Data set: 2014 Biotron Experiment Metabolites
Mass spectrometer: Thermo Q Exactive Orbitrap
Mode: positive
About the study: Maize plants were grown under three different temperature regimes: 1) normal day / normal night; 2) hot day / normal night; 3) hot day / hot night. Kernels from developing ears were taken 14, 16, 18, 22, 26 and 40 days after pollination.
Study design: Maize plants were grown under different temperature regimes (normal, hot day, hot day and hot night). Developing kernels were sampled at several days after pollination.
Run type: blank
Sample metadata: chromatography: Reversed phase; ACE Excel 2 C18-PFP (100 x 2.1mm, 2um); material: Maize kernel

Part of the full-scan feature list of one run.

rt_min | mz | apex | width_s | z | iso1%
2.01 | 110.048 | 2.0e5 | 3 | - | -
2.01 | 124.076 | 1.1e5 | 3 | - | -
2.01 | 171.149 | 6.7e4 | 3 | - | -
2.07 | 126.079 | 5.8e4 | 3 | - | -
2.08 | 140.059 | 3.3e5 | 3 | - | -
2.08 | 133.064 | 6.8e5 | 3 | - | -
2.08 | 163.099 | 1.3e5 | 3 | - | -
2.08 | 71.037 | 1.2e5 | 2 | - | -
2.08 | 202.108 | 9.6e4 | 3 | - | -
2.08 | 137.095 | 7.2e4 | 3 | - | -
2.08 | 99.056 | 7.0e4 | 2 | - | -
2.08 | 179.093 | 5.9e4 | 3 | - | -
2.09 | 79.030 | 1.9e6 | 3 | 1 | 5
2.09 | 80.038 | 1.5e6 | 3 | - | -
2.09 | 92.038 | 1.3e6 | 3 | - | -
2.09 | 107.061 | 1.1e6 | 3 | - | -
2.09 | 132.056 | 1.0e6 | 3 | - | -
2.09 | 91.030 | 1.0e6 | 3 | - | -
2.09 | 176.105 | 6.7e5 | 3 | 1 | 10
2.09 | 108.069 | 3.6e5 | 3 | 1 | 5
2.09 | 147.079 | 3.3e5 | 3 | 1 | 11
2.09 | 112.064 | 2.4e5 | 3 | - | -
2.09 | 124.076 | 1.7e5 | 2 | - | -
2.09 | 100.040 | 1.5e5 | 3 | - | -
2.09 | 99.080 | 1.4e5 | 3 | - | -
2.09 | 83.050 | 1.4e5 | 3 | - | -
2.09 | 86.025 | 1.3e5 | 3 | - | -
2.09 | 106.053 | 1.2e5 | 3 | - | -
2.09 | 171.149 | 8.4e4 | 3 | - | -
2.09 | 95.025 | 7.5e4 | 3 | - | -
2.09 | 104.037 | 6.7e4 | 3 | - | -
2.09 | 153.090 | 6.2e4 | 3 | - | -
2.09 | 119.061 | 5.6e4 | 3 | - | -
2.09 | 97.040 | 5.5e4 | 3 | - | -
2.09 | 95.061 | 3.3e5 | 3 | 1 | 5
2.09 | 110.048 | 2.4e5 | 3 | - | -
2.09 | 126.066 | 1.2e5 | 3 | - | -
2.09 | 95.050 | 8.8e4 | 3 | - | -
2.09 | 111.056 | 8.5e4 | 3 | - | -
2.09 | 105.045 | 7.9e4 | 3 | - | -
2.09 | 174.090 | 6.9e4 | 3 | - | -
2.10 | 83.061 | 3.7e5 | 2 | - | -
2.10 | 108.057 | 2.3e5 | 2 | - | -
2.10 | 212.118 | 8.4e4 | 3 | - | -
2.19 | 92.038 | 4.4e5 | 4 | - | -
2.19 | 99.080 | 7.4e4 | 5 | - | -
2.19 | 83.061 | 1.2e5 | 2 | - | -
2.19 | 124.076 | 6.0e4 | 5 | - | -
2.19 | 82.045 | 5.3e4 | 2 | - | -
2.19 | 108.057 | 7.8e4 | 2 | - | -
2.28 | 176.105 | 5.0e5 | 2 | 1 | 11
2.28 | 202.108 | 7.2e4 | 3 | - | -
2.28 | 212.118 | 5.5e4 | 2 | - | -
2.28 | 83.061 | 3.0e5 | 2 | 1 | 4
2.28 | 147.079 | 2.8e5 | 3 | - | -
2.28 | 108.057 | 2.1e5 | 1 | - | -
2.28 | 124.076 | 1.1e5 | 3 | - | -
2.28 | 126.067 | 8.8e4 | 3 | - | -
2.28 | 163.099 | 7.8e4 | 3 | - | -
2.28 | 126.079 | 5.5e4 | 3 | - | -
2.28 | 79.030 | 1.2e6 | 3 | 1 | 6
2.28 | 80.038 | 9.9e5 | 3 | - | -
2.28 | 92.038 | 8.5e5 | 3 | - | -
2.28 | 107.061 | 7.4e5 | 3 | - | -
2.28 | 132.056 | 7.1e5 | 3 | - | -
2.28 | 91.030 | 6.4e5 | 3 | - | -
2.28 | 133.064 | 4.8e5 | 3 | - | -
2.28 | 108.070 | 2.5e5 | 3 | 1 | 6
2.28 | 95.061 | 2.2e5 | 3 | - | -
2.28 | 110.048 | 2.0e5 | 3 | - | -
2.28 | 83.050 | 1.0e5 | 3 | - | -
2.28 | 106.053 | 8.6e4 | 3 | - | -
2.28 | 71.037 | 7.9e4 | 2 | - | -
2.28 | 105.045 | 6.4e4 | 3 | - | -
2.28 | 174.090 | 5.8e4 | 2 | - | -
2.29 | 171.149 | 5.9e4 | 3 | - | -
2.29 | 93.045 | 1.3e6 | 3 | - | -
2.29 | 140.059 | 2.3e5 | 3 | 1 | 7
2.29 | 112.064 | 1.6e5 | 3 | - | -
2.29 | 86.025 | 1.1e5 | 4 | - | -
2.29 | 99.080 | 1.1e5 | 3 | - | -
2.29 | 100.040 | 9.4e4 | 3 | - | -
2.29 | 111.056 | 6.4e4 | 3 | - | -
2.29 | 95.050 | 6.3e4 | 3 | 1 | 10
2.38 | 132.056 | 4.2e5 | 3 | - | -
2.38 | 133.064 | 2.8e5 | 3 | - | -
2.38 | 176.105 | 2.6e5 | 2 | 1 | 11
2.38 | 147.079 | 1.5e5 | 3 | 1 | 9
2.38 | 140.059 | 1.4e5 | 3 | 1 | 7
2.38 | 110.048 | 1.1e5 | 3 | - | -
2.38 | 112.064 | 1.0e5 | 3 | - | -
2.38 | 86.025 | 9.2e4 | 3 | - | -
2.38 | 99.080 | 7.5e4 | 3 | - | -
2.38 | 126.066 | 5.3e4 | 3 | - | -
2.39 | 81.046 | 1.8e6 | 3 | - | -
2.39 | 93.045 | 8.4e5 | 3 | - | -
2.39 | 79.030 | 6.8e5 | 3 | 1 | 5
2.39 | 80.038 | 5.8e5 | 3 | - | -
2.39 | 92.038 | 4.4e5 | 2 | - | -
2.39 | 107.061 | 4.2e5 | 3 | - | -
